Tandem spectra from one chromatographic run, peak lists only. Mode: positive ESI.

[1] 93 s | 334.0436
peak,m/z,интенсивность
1,95.0472,2
2,98.9767,3
3,105.0322,100
4,106.0354,10
5,123.0432,8
6,147.0263,6
7,149.0562,5
8,158.9962,2
9,165.0407,3
10,177.0052,8
11,178.0063,2
12,215.0229,4
13,230.9772,3
14,239.0092,2
15,249.9938,3
16,251.0541,3
17,269.0610,3
18,279.0417,2
19,297.0573,31
20,298.0648,6
21,315.0694,3
22,334.0394,4

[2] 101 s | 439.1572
peak,m/z,интенсивность
1,85.0279,17
2,176.0683,15
3,177.0520,45
4,178.0609,14
5,188.0697,18
6,202.0852,35
7,204.0658,62
8,205.0685,9
9,216.0980,13
10,217.1065,9
11,256.1298,33
12,257.1382,12
13,258.1091,100
14,259.1144,11
15,274.1492,26
16,275.1375,11
17,276.0689,9
18,276.1198,60
19,277.1261,9
20,278.1133,10
21,436.1922,42
22,437.1947,41

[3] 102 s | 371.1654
peak,m/z,интенсивность
1,85.0273,15
2,106.0252,9
3,117.0311,13
4,124.0397,33
5,127.0352,27
6,145.0307,21
7,145.0485,22
8,147.0427,53
9,148.0476,8
10,166.0589,10
11,177.0077,9
12,177.0510,75
13,178.0556,15
14,213.0778,10
15,250.0674,29
16,268.0803,51
17,269.0812,17
18,327.1579,13
19,331.1293,9
20,369.1206,10
21,369.1612,9
22,371.1666,100

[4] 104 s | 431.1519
peak,m/z,интенсивность
1,116.0716,11
2,121.0976,18
3,127.0355,21
4,149.0590,29
5,177.0552,100
6,177.0900,12
7,178.0546,36
8,188.0924,16
9,217.1537,17
10,220.0911,12
11,222.1166,16
12,238.0355,14
13,251.0923,17
14,251.1289,12
15,354.9699,13
16,358.9426,16
17,371.1439,13
18,412.1709,14
19,428.2328,21
20,429.1365,14
21,429.2018,20
22,431.1497,50

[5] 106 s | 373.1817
peak,m/z,интенсивность
1,117.0311,5
2,161.0542,2
3,173.1664,2
4,177.0527,14
5,178.0542,5
6,183.0642,2
7,190.0638,2
8,195.0648,4
9,209.1649,3
10,231.1186,3
11,237.0230,2
12,248.1256,5
13,284.0948,2
14,293.0987,4
15,303.1018,2
16,327.1584,7
17,355.1568,5
18,356.8857,4
19,363.1202,2
20,371.1167,4
21,371.1599,34
22,373.1812,100

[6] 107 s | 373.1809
peak,m/z,интенсивность
1,97.0238,3
2,117.0324,3
3,145.0265,7
4,146.0566,3
5,147.1094,3
6,154.0592,3
7,164.1450,3
8,177.0536,25
9,177.0911,3
10,178.0527,4
11,185.0095,3
12,193.0653,4
13,193.0873,6
14,207.0631,9
15,222.0968,3
16,248.1285,9
17,249.0681,3
18,261.0308,5
19,320.0604,3
20,355.1556,3
21,371.1638,48
22,373.1832,100

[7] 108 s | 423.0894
peak,m/z,интенсивность
1,97.0287,3
2,117.0326,5
3,118.0386,5
4,145.0287,14
5,147.0432,20
6,148.0437,5
7,149.0589,3
8,163.0618,3
9,177.0541,32
10,178.0545,4
11,199.0333,8
12,204.0806,4
13,209.1615,4
14,229.0281,3
15,247.0065,3
16,247.0419,41
17,248.0426,4
18,249.1129,8
19,268.9483,3
20,357.0838,7
21,416.6817,3
22,423.0910,100

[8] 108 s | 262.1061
peak,m/z,интенсивность
1,98.9732,7
2,116.0727,10
3,145.0292,7
4,145.0488,10
5,146.0271,5
6,149.0598,9
7,158.9954,7
8,169.0819,6
9,173.0159,7
10,177.0534,100
11,190.0498,30
12,191.0236,13
13,195.0750,7
14,207.0177,6
15,213.0430,9
16,224.0728,6
17,226.9377,7
18,237.9414,6
19,244.0994,11
20,245.1038,7
21,252.0908,8
22,262.1058,22

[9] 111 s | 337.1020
peak,m/z,интенсивность
1,99.0416,6
2,105.0193,6
3,105.0365,8
4,109.0237,7
5,119.0497,6
6,123.0792,6
7,155.1497,11
8,173.1720,10
9,176.0734,10
10,250.0335,7
11,262.0712,7
12,265.0320,8
13,271.0993,6
14,283.9421,8
15,294.0758,12
16,311.1941,7
17,312.0272,6
18,314.2084,7
19,318.1155,7
20,319.0913,7
21,335.1590,12
22,337.1070,100

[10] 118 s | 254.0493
peak,m/z,интенсивность
1,83.0470,29
2,159.0013,33
3,162.0533,100
4,166.0470,27
5,172.0376,30
6,172.0653,21
7,173.0681,27
8,175.1427,26
9,207.1396,23
10,209.0833,30
11,210.0360,23
12,219.0055,28
13,221.0614,26
14,222.0505,69
15,231.0501,45
16,231.9271,26
17,234.9394,28
18,236.0971,34
19,240.1050,31
20,244.0990,52
21,245.1030,27
22,250.9367,23

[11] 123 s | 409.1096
peak,m/z,интенсивность
1,120.0693,4
2,123.0451,5
3,135.1201,4
4,147.0507,5
5,162.0535,20
6,163.0527,7
7,164.0574,4
8,175.0423,5
9,177.0528,5
10,201.1630,4
11,207.0648,5
12,228.1047,10
13,245.0760,4
14,266.1266,4
15,269.1038,6
16,287.0739,7
17,296.0888,5
18,322.0439,5
19,398.0662,5
20,407.0688,4
21,407.1385,5
22,409.1117,100

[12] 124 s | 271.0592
peak,m/z,интенсивность
1,120.0791,100
2,121.0802,11
3,144.0822,15
4,166.0857,24
5,172.0738,58
6,188.0708,17
7,202.0835,75
8,206.0798,28
9,220.0653,7
10,222.0391,7
11,224.1062,10
12,225.1132,10
13,226.0889,14
14,237.0628,7
15,238.0733,20
16,240.0518,24
17,246.0434,18
18,249.0630,20
19,252.0839,17
20,256.1316,46
21,264.0531,11
22,271.0605,80

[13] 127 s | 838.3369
peak,m/z,интенсивность
1,110.0698,5
2,130.9303,7
3,145.0274,7
4,179.0674,7
5,207.0694,6
6,208.0691,11
7,225.0949,21
8,285.1081,7
9,320.1319,6
10,354.1006,5
11,372.1770,6
12,379.1157,6
13,403.0479,5
14,673.2836,7
15,733.2933,6
16,737.0246,6
17,802.3259,10
18,810.3335,7
19,812.1991,6
20,820.3447,10
21,836.0147,5
22,838.3416,100

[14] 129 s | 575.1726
peak,m/z,интенсивность
1,146.0567,4
2,147.0410,4
3,175.0367,14
4,177.0508,7
5,188.0982,5
6,207.0618,22
7,234.0666,4
8,234.1101,14
9,235.1170,5
10,251.0955,4
11,253.1815,4
12,297.1269,7
13,369.1088,4
14,369.1842,4
15,375.1138,4
16,378.0963,4
17,557.2177,6
18,572.1741,6
19,573.1354,6
20,573.1751,4
21,573.2220,4
22,575.1703,100

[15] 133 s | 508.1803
peak,m/z,интенсивность
1,130.0638,3
2,158.0566,4
3,162.0548,4
4,167.0683,3
5,177.0540,7
6,188.0691,29
7,209.0770,3
8,210.0902,12
9,211.0941,4
10,212.0687,13
11,213.0729,3
12,227.0921,2
13,242.0826,3
14,242.1165,100
15,243.1177,16
16,260.1267,51
17,261.1276,6
18,326.1420,4
19,346.1639,2
20,405.1471,3
21,488.1917,6
22,508.1828,80

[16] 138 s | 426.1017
peak,m/z,интенсивность
1,127.0394,4
2,145.0475,6
3,145.0664,2
4,178.0483,100
5,179.0502,8
6,231.1071,2
7,242.0353,2
8,326.0876,2
9,329.1065,2
10,340.1039,3
11,343.0785,3
12,369.1003,3
13,405.0263,2
14,405.0826,7
15,405.9997,3
16,406.0540,4
17,406.1006,8
18,407.1062,3
19,408.1064,3
20,415.1116,3
21,424.0892,6
22,426.1022,40

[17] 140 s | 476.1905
peak,m/z,интенсивность
1,119.0495,13
2,131.0469,6
3,145.0307,9
4,145.0632,8
5,147.0427,77
6,149.0925,9
7,150.0887,7
8,164.0706,18
9,177.0516,7
10,189.1322,10
11,190.0894,7
12,201.0775,7
13,207.1427,7
14,208.0597,12
15,208.1390,11
16,289.1024,7
17,296.1251,100
18,297.1325,21
19,314.1315,17
20,317.0698,7
21,370.0955,9
22,473.1985,6

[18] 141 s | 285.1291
peak,m/z,интенсивность
1,83.0843,3
2,85.0266,2
3,121.0600,3
4,121.1023,3
5,133.0485,3
6,169.0286,4
7,175.9623,3
8,203.2428,3
9,212.0501,4
10,219.0178,3
11,225.0530,3
12,226.9288,3
13,234.9490,3
14,238.9936,3
15,239.0839,4
16,242.0587,3
17,243.0493,5
18,262.9387,5
19,273.0634,3
20,279.0670,4
21,283.2618,3
22,285.1283,100

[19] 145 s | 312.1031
peak,m/z,интенсивность
1,85.0248,9
2,98.9740,7
3,120.0769,7
4,129.0626,14
5,136.0732,7
6,151.0375,12
7,167.0687,38
8,168.0698,7
9,175.0618,7
10,177.0007,14
11,177.0545,12
12,204.0548,13
13,219.0168,20
14,231.0788,9
15,240.0815,24
16,242.0870,7
17,261.0865,17
18,279.0764,10
19,282.0920,22
20,296.0948,8
21,303.0963,18
22,312.1025,100

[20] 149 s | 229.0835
peak,m/z,интенсивность
1,81.0320,9
2,91.0504,4
3,105.0687,7
4,129.0675,4
5,133.0987,47
6,135.1181,4
7,143.0445,5
8,158.0716,4
9,167.0349,5
10,175.0377,7
11,176.0161,4
12,177.0046,19
13,182.1334,5
14,191.0175,6
15,201.0520,5
16,205.0756,5
17,216.8535,4
18,219.0164,5
19,220.0675,4
20,221.0012,6
21,227.0635,5
22,229.0849,100

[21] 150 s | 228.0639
peak,m/z,интенсивность
1,91.0435,35
2,97.0291,38
3,107.0491,43
4,116.9839,28
5,121.0255,26
6,129.9981,31
7,158.9948,50
8,159.0429,25
9,164.0087,34
10,168.0334,33
11,173.1324,28
12,177.0053,29
13,177.8990,25
14,191.0186,47
15,197.0762,25
16,201.0912,26
17,209.0124,30
18,213.0475,48
19,214.0373,47
20,214.0596,65
21,220.9978,43
22,228.0646,100

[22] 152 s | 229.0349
peak,m/z,интенсивность
1,105.0197,24
2,127.0400,36
3,142.9630,29
4,153.0583,27
5,155.0822,24
6,156.0293,27
7,158.9989,24
8,170.0219,25
9,170.0789,25
10,175.0379,100
11,176.0395,23
12,185.0619,50
13,195.0256,29
14,201.0573,40
15,201.1363,32
16,202.8116,48
17,205.0289,38
18,208.2221,42
19,213.0486,29
20,217.0620,31
21,219.0210,27
22,229.0349,26

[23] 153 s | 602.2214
peak,m/z,интенсивность
1,137.0593,7
2,175.0391,11
3,177.0472,7
4,181.0513,5
5,189.0773,8
6,190.0839,17
7,203.0998,5
8,207.0639,15
9,216.1040,6
10,234.1109,100
11,235.1174,9
12,297.1715,5
13,327.1214,8
14,340.1385,5
15,352.1094,5
16,369.1162,7
17,379.1016,6
18,396.1633,32
19,599.2177,11
20,599.2820,6
21,600.2169,5
22,602.2195,51

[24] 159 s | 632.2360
peak,m/z,интенсивность
1,127.0415,2
2,175.0364,3
3,204.0588,3
4,205.0669,3
5,207.0634,10
6,208.0697,5
7,219.0889,3
8,220.0929,5
9,249.1006,4
10,264.1214,100
11,265.1237,14
12,369.1269,3
13,441.5101,2
14,629.2820,3
15,630.2266,3
16,632.2353,80

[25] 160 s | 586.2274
peak,m/z,интенсивность
1,119.0476,3
2,147.0430,4
3,174.0913,5
4,175.0373,17
5,176.0400,2
6,200.1044,9
7,207.0635,36
8,208.0642,4
9,218.1156,37
10,219.1162,8
11,228.1039,4
12,336.1455,2
13,380.1691,96
14,381.1725,17
15,382.1748,3
16,586.2280,100

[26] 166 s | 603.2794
peak,m/z,интенсивность
1,120.0783,18
2,146.0578,47
3,167.0688,43
4,201.0516,72
5,207.0624,22
6,213.0533,19
7,234.0734,18
8,265.0823,21
9,293.1246,19
10,301.0524,18
11,301.0718,20
12,320.0662,22
13,335.0900,58
14,339.1356,24
15,355.1170,21
16,366.1070,28
17,367.1136,100
18,441.1480,19
19,459.1648,84
20,460.1711,31
21,474.2051,28
22,603.2836,63

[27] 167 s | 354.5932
peak,m/z,интенсивность
1,153.0190,16
2,154.0215,11
3,161.0085,15
4,177.0509,17
5,191.0165,10
6,195.0191,9
7,201.0547,11
8,203.0205,12
9,212.8943,12
10,237.0271,19
11,262.0605,10
12,283.0151,9
13,301.0429,9
14,301.0678,21
15,303.0839,54
16,305.0819,20
17,325.0746,36
18,325.3225,10
19,334.0779,59
20,337.7737,10
21,343.0847,100
22,344.0902,14

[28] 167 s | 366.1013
peak,m/z,интенсивность
1,153.0170,24
2,158.9933,4
3,161.0115,4
4,177.0537,23
5,179.0270,4
6,201.0059,5
7,203.0202,6
8,207.0605,3
9,219.0140,8
10,237.0260,6
11,251.0210,3
12,259.0446,3
13,273.0288,4
14,301.0683,6
15,303.0841,39
16,304.0889,10
17,325.0300,3
18,325.0753,41
19,326.0762,6
20,334.0806,57
21,343.0855,100
22,359.0417,6

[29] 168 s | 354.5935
peak,m/z,интенсивность
1,135.0042,10
2,143.0044,12
3,153.0145,26
4,161.0098,14
5,177.0521,21
6,177.0885,10
7,179.0283,16
8,201.0526,13
9,202.9951,21
10,203.0244,19
11,219.0166,13
12,242.0376,10
13,245.0662,22
14,261.0569,18
15,303.0804,40
16,304.0849,10
17,305.0695,10
18,325.0735,83
19,326.0126,18
20,334.0864,71
21,335.0865,13
22,343.0814,100

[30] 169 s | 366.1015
peak,m/z,интенсивность
1,85.0269,8
2,119.0476,7
3,124.9897,5
4,147.0415,8
5,153.0169,21
6,161.0141,5
7,175.0374,13
8,177.0529,18
9,179.0651,4
10,203.0211,7
11,207.0640,39
12,219.0157,10
13,237.0285,8
14,301.0665,4
15,303.0844,41
16,304.0899,7
17,325.0754,40
18,334.0778,58
19,341.0290,5
20,343.0850,100
21,344.0869,6
22,351.1081,7

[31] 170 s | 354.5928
peak,m/z,интенсивность
1,143.0009,12
2,153.0178,28
3,155.0017,15
4,177.0565,27
5,201.0567,12
6,207.0634,12
7,219.0135,15
8,233.0097,14
9,237.0292,19
10,261.0527,15
11,291.2616,13
12,303.0818,95
13,304.0878,19
14,305.0761,11
15,317.0503,16
16,325.0736,28
17,333.0587,14
18,334.0105,11
19,334.0822,40
20,337.0938,18
21,343.0881,100
22,345.0204,16

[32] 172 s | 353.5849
peak,m/z,интенсивность
1,128.0534,18
2,137.0576,19
3,167.0664,32
4,175.0640,20
5,177.0694,26
6,179.0317,18
7,201.0568,49
8,207.0655,23
9,223.0609,20
10,235.0470,18
11,235.0818,21
12,237.2197,22
13,244.9704,19
14,251.0223,22
15,286.0516,44
16,287.0677,20
17,301.0689,100
18,302.0748,18
19,303.0739,36
20,306.0899,23
21,333.0773,81
22,335.1248,28

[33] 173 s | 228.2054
peak,m/z,интенсивность
1,100.0695,49
2,105.0677,32
3,113.9604,30
4,116.9831,29
5,128.0595,49
6,153.0717,48
7,156.1353,75
8,160.0252,29
9,169.0883,29
10,175.0375,29
11,176.0352,41
12,181.0614,35
13,183.1485,95
14,184.1523,100
15,187.0563,35
16,189.0555,35
17,204.0206,66
18,211.0742,58
19,213.0483,46
20,214.0598,54
21,222.0250,44
22,228.2088,49

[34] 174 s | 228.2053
peak,m/z,интенсивность
1,109.0681,17
2,116.0551,11
3,118.0711,12
4,135.1117,13
5,140.0012,13
6,147.0433,15
7,149.0611,12
8,156.1367,36
9,157.1425,10
10,158.0719,12
11,159.0380,17
12,159.0781,11
13,173.0598,12
14,175.0401,24
15,183.1485,79
16,184.1475,16
17,186.0116,20
18,189.0500,15
19,197.0570,11
20,213.0592,20
21,222.0280,29
22,228.2039,100

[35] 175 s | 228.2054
peak,m/z,интенсивность
1,98.9765,21
2,109.0613,20
3,139.9997,21
4,145.0601,21
5,159.0405,21
6,160.0500,18
7,162.0672,21
8,162.1305,19
9,169.0572,26
10,175.0370,91
11,183.0779,19
12,183.1465,79
13,184.1524,41
14,184.9685,18
15,187.0637,24
16,200.0494,27
17,209.1216,20
18,211.0755,27
19,213.0593,100
20,214.1152,21
21,222.0253,93
22,228.2083,39

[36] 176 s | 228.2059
peak,m/z,интенсивность
1,108.0866,24
2,125.0914,30
3,128.0614,28
4,136.0292,37
5,155.0577,39
6,167.0687,26
7,175.0413,100
8,179.0738,48
9,183.0810,38
10,183.1505,54
11,185.0534,26
12,186.9595,48
13,187.0394,51
14,200.0468,40
15,200.9480,33
16,201.0547,28
17,202.0564,26
18,205.0165,32
19,207.0871,40
20,213.0241,26
21,214.0620,74
22,219.0948,40

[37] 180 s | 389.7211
peak,m/z,интенсивность
1,86.0932,4
2,141.1050,3
3,169.0936,4
4,195.1130,3
5,207.0646,9
6,237.0331,3
7,237.1320,9
8,254.1643,4
9,291.6839,4
10,298.1598,4
11,333.1842,3
12,340.2007,8
13,341.2108,4
14,351.2101,5
15,353.7087,4
16,354.2058,6
17,367.0951,4
18,375.7232,17
19,376.2279,8
20,381.2097,5
21,388.1338,4
22,389.7216,100

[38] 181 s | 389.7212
peak,m/z,интенсивность
1,86.0969,9
2,119.0519,3
3,138.1288,3
4,142.0997,5
5,159.0880,3
6,175.0360,2
7,207.0628,6
8,235.1359,3
9,237.0275,5
10,237.1369,5
11,254.1574,5
12,298.1566,3
13,309.1931,3
14,340.2011,7
15,340.7043,4
16,354.1976,4
17,355.2012,2
18,358.0809,2
19,367.0840,5
20,375.7209,14
21,376.2240,8
22,389.7202,100

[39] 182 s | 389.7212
peak,m/z,интенсивность
1,86.0961,10
2,118.0622,3
3,159.0886,3
4,175.0643,3
5,185.1028,4
6,207.0619,14
7,207.1004,4
8,208.0689,4
9,227.1618,3
10,237.1372,5
11,254.1653,3
12,298.1576,3
13,321.0657,3
14,340.1991,9
15,353.7211,3
16,354.2095,9
17,367.2126,4
18,375.7269,16
19,376.0884,4
20,376.2194,7
21,381.1991,4
22,389.7202,100

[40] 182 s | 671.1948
peak,m/z,интенсивность
1,151.0716,4
2,165.0900,5
3,175.0357,12
4,177.0538,33
5,179.0777,5
6,181.0468,6
7,201.0526,28
8,202.0638,5
9,207.0627,17
10,231.0605,6
11,249.1148,4
12,293.0764,5
13,307.0744,4
14,321.0638,5
15,325.1059,7
16,338.1070,5
17,355.1158,100
18,356.1201,22
19,426.1223,4
20,499.1579,8
21,517.1691,12
22,518.1694,4

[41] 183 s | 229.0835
peak,m/z,интенсивность
1,114.9652,3
2,128.9466,4
3,131.0811,3
4,147.0427,4
5,153.0745,4
6,155.0616,7
7,160.0357,4
8,165.0505,3
9,173.0643,3
10,175.0357,16
11,182.0789,4
12,186.9639,6
13,187.0418,6
14,187.0763,3
15,193.1272,5
16,201.0487,3
17,201.0841,3
18,211.0678,4
19,213.0507,3
20,213.1280,4
21,214.0654,7
22,229.0842,100

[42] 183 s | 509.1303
peak,m/z,интенсивность
1,119.0492,13
2,127.0351,15
3,147.0399,13
4,165.0902,21
5,175.0376,31
6,177.0550,27
7,191.0799,16
8,204.0767,10
9,207.0629,71
10,208.0661,18
11,344.0245,11
12,359.0460,10
13,377.0515,15
14,391.1498,11
15,395.0627,14
16,401.0589,10
17,436.1090,11
18,445.1080,10
19,494.1813,42
20,495.1746,17
21,503.0818,10
22,509.1297,100

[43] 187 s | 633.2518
peak,m/z,интенсивность
1,119.0455,6
2,147.0438,4
3,147.0737,5
4,151.0359,7
5,167.0733,7
6,175.0380,12
7,175.0736,5
8,207.0648,89
9,208.0673,7
10,219.0188,5
11,219.0489,4
12,247.1250,7
13,248.0589,6
14,249.0851,5
15,328.1483,5
16,351.1161,8
17,352.1185,6
18,369.1136,23
19,371.1056,5
20,416.1532,5
21,631.2357,9
22,633.2485,100

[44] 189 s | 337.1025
peak,m/z,интенсивность
1,95.0525,9
2,129.1170,7
3,149.1276,8
4,151.0123,7
5,167.0628,8
6,175.0364,11
7,176.1933,7
8,177.0504,14
9,180.9584,7
10,205.0516,8
11,207.0588,10
12,209.0632,7
13,237.0346,7
14,238.0475,7
15,275.0854,14
16,276.9084,15
17,288.1378,8
18,299.0427,8
19,307.1358,7
20,322.0900,10
21,327.6539,9
22,337.1020,100

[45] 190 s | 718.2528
peak,m/z,интенсивность
1,137.0602,6
2,151.0366,15
3,163.0725,4
4,167.0687,6
5,177.0549,6
6,181.0493,7
7,181.0846,5
8,191.0674,35
9,193.0842,4
10,207.0643,7
11,209.0797,100
12,210.0823,11
13,223.0398,6
14,263.0871,5
15,312.0828,4
16,330.1009,3
17,355.1169,9
18,387.1425,67
19,388.1466,13
20,389.1417,4
21,417.1509,6
22,718.2617,4

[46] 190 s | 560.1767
peak,m/z,интенсивность
1,119.0503,4
2,146.0567,6
3,147.0430,4
4,165.0888,6
5,175.0364,9
6,177.0432,24
7,178.0461,5
8,185.1252,4
9,192.0257,4
10,192.0630,100
11,193.0660,7
12,207.0633,45
13,208.0632,9
14,225.1051,5
15,232.0928,4
16,273.0734,5
17,291.1263,4
18,318.0607,4
19,319.1550,4
20,369.1152,14
21,536.1106,4
22,557.2259,5

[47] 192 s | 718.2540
peak,m/z,интенсивность
1,131.0470,9
2,137.0593,16
3,151.0387,27
4,167.0672,12
5,177.0520,20
6,177.0899,9
7,181.0483,25
8,182.0513,13
9,189.0558,11
10,191.0691,61
11,192.0731,16
12,207.0637,25
13,209.0803,90
14,210.0827,17
15,223.0408,16
16,263.0924,14
17,329.1396,10
18,387.1401,100
19,388.1382,20
20,417.1537,41
21,468.6899,11
22,579.2440,9

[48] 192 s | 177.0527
peak,m/z,интенсивность
1,117.0338,24
2,121.9918,14
3,132.0367,12
4,134.0346,7
5,135.1152,8
6,145.0275,45
7,146.0326,15
8,149.1302,16
9,161.0219,15
10,177.0532,100

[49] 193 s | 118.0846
peak,m/z,интенсивность
1,89.0350,7
2,118.0843,100

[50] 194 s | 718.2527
peak,m/z,интенсивность
1,137.0583,11
2,149.0555,7
3,151.0370,26
4,163.0755,11
5,175.0704,6
6,177.0551,10
7,181.0494,15
8,189.0870,6
9,191.0687,65
10,192.0766,9
11,201.0526,8
12,203.0683,6
13,205.0802,5
14,207.0670,9
15,209.0788,100
16,210.0887,7
17,223.0402,9
18,330.0962,5
19,355.1103,10
20,387.1410,68
21,388.1458,15
22,718.2590,5

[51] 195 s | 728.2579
peak,m/z,интенсивность
1,153.0516,54
2,167.0693,16
3,175.0309,11
4,177.0521,11
5,181.0849,11
6,207.0638,34
7,209.0808,10
8,265.0867,19
9,325.0977,11
10,353.1003,37
11,354.1014,11
12,359.1567,10
13,367.1087,11
14,371.1179,12
15,383.1179,16
16,457.1331,12
17,468.1269,45
18,500.1543,63
19,501.1682,13
20,530.1635,100
21,531.1713,22
22,725.2975,11

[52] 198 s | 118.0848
peak,m/z,интенсивность
1,96.5100,12
2,115.4989,9
3,118.0851,100

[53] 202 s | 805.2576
peak,m/z,интенсивность
1,85.0274,9
2,125.0592,9
3,129.0534,6
4,153.0531,62
5,195.0644,100
6,196.0709,24
7,205.0110,17
8,207.0629,20
9,303.0856,71
10,304.0925,15
11,339.1024,6
12,345.0893,8
13,374.0950,9
14,413.1176,9
15,447.1363,7
16,449.1405,15
17,450.1428,9
18,465.1353,11
19,497.1411,32
20,611.1982,11
21,612.2014,9
22,803.2968,6

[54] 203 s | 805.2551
peak,m/z,интенсивность
1,147.0654,7
2,153.0532,19
3,175.0430,7
4,177.0497,6
5,195.0653,99
6,196.0690,15
7,207.0647,29
8,223.0168,6
9,223.0626,8
10,303.0852,100
11,304.0830,10
12,369.1116,5
13,373.0981,11
14,413.1216,8
15,449.1410,11
16,450.1359,6
17,465.1381,13
18,466.1408,6
19,497.1438,20
20,498.1423,9
21,539.1456,6
22,611.1953,21

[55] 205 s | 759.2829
peak,m/z,интенсивность
1,147.0392,4
2,161.0579,25
3,162.0615,4
4,175.0384,24
5,177.0546,7
6,191.0691,21
7,192.0732,4
8,193.0847,29
9,201.0892,3
10,207.0640,100
11,208.0663,10
12,219.1001,16
13,225.0755,3
14,237.1096,5
15,325.0984,3
16,351.1089,3
17,355.1186,3
18,369.1158,19
19,370.1195,5
20,371.1309,3
21,577.1854,3
22,756.2999,3

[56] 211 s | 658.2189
peak,m/z,интенсивность
1,201.0524,10
2,207.0639,14
3,327.1201,8
4,345.1767,9
5,353.1410,12
6,367.1107,8
7,369.1364,9
8,415.1446,9
9,433.1447,7
10,437.1520,8
11,449.1641,8
12,450.1669,8
13,467.1767,26
14,485.1818,59
15,486.1861,12
16,529.1708,8
17,589.1964,36
18,607.1996,18
19,617.1905,14
20,635.2014,100
21,636.2032,22
22,655.1932,9

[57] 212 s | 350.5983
peak,m/z,интенсивность
1,85.0261,15
2,161.0155,17
3,177.0075,18
4,189.0683,17
5,203.0047,14
6,234.0296,18
7,243.0558,18
8,250.0624,16
9,272.0574,18
10,278.0592,16
11,279.0702,17
12,281.0701,43
13,287.0647,14
14,289.0563,15
15,296.0524,16
16,305.0774,15
17,306.0849,14
18,315.0791,100
19,317.0850,15
20,322.1251,20
21,325.1086,33
22,326.1020,14

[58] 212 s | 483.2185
peak,m/z,интенсивность
1,119.0478,5
2,149.0580,4
3,175.0395,5
4,177.0214,4
5,196.1768,5
6,207.0703,4
7,265.0833,6
8,271.0430,8
9,281.1318,5
10,288.1285,4
11,289.0518,9
12,325.1092,15
13,337.1110,5
14,383.0494,4
15,421.1883,5
16,439.1211,5
17,439.2324,5
18,441.1546,8
19,465.2011,11
20,466.1953,9
21,467.1218,4
22,483.2194,100

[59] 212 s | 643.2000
peak,m/z,интенсивность
1,137.0604,6
2,167.0676,8
3,175.0412,12
4,177.0502,8
5,181.0495,9
6,190.0540,6
7,207.0643,8
8,211.0958,7
9,305.0826,5
10,325.0999,7
11,327.1148,6
12,417.1550,8
13,432.1191,5
14,478.1065,5
15,539.1591,8
16,557.1613,34
17,558.1608,20
18,559.1484,7
19,576.0166,5
20,634.2051,5
21,639.6752,8
22,643.2020,100

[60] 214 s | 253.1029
peak,m/z,интенсивность
1,120.8770,6
2,123.0271,8
3,123.0426,15
4,123.0976,5
5,137.0541,39
6,153.0322,3
7,165.0909,13
8,175.0596,4
9,179.0629,15
10,180.0707,11
11,182.0851,6
12,183.9047,6
13,194.0256,10
14,195.1331,7
15,202.9855,6
16,203.0196,7
17,216.9439,8
18,234.9443,5
19,236.9616,8
20,242.0615,8
21,242.1102,11
22,253.1042,100

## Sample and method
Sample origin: Citrus sinensis
Mass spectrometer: maXis 4G
Preparation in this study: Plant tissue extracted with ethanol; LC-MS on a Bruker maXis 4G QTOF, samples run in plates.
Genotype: rootstock: Sour Orange
Health: Sick
Material: Roots
Strain: Parson Brown
Hlb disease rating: 3
Data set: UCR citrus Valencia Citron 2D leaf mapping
